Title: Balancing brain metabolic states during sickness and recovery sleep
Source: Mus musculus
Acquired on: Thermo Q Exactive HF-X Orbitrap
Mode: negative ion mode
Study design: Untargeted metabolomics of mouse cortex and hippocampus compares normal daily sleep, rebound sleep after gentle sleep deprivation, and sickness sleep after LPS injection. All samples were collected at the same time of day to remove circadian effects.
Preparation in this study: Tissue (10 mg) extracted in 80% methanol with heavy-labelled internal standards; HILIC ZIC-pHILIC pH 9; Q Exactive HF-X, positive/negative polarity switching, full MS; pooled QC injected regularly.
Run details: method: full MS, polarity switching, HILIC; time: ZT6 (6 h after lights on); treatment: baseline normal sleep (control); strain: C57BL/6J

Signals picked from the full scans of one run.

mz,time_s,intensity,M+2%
129.092,830,2.6e6,-
494.822,830,2.4e6,-
96.970,830,1.5e6,-
516.804,830,3.8e5,-
670.787,831,1.4e6,-
174.975,831,1.1e6,-
79.715,831,3.2e5,-
79.716,831,2.8e5,-
496.801,831,2.1e5,-
350.974,831,1.9e5,-
785.790,831,1.5e5,-
862.782,832,4.1e5,-
156.962,832,3.3e5,-
870.695,832,3.0e5,-
774.800,832,2.9e5,-
846.750,832,1.9e5,-
950.765,832,1.6e5,-
183.112,833,1.3e6,-
112.052,833,2.9e5,-
80.965,834,1.4e5,-
138.020,835,3.9e6,-
89.024,835,1.2e6,-
143.035,835,1.5e5,-
174.952,836,1.5e6,-
711.005,836,2.4e5,-
129.092,838,2.5e6,-
88.040,838,1.6e5,-
183.112,839,1.9e6,-
171.139,839,1.7e6,-
174.949,839,4.5e5,-
174.937,840,1.1e6,-
174.977,840,4.6e5,-
174.943,840,2.9e5,-
350.867,840,2.4e5,-
535.040,840,2.2e5,-
87.045,842,3.5e6,-
84.009,842,1.7e6,-
158.925,842,1.2e6,-
174.915,842,2.2e5,-
350.908,843,4.2e5,-
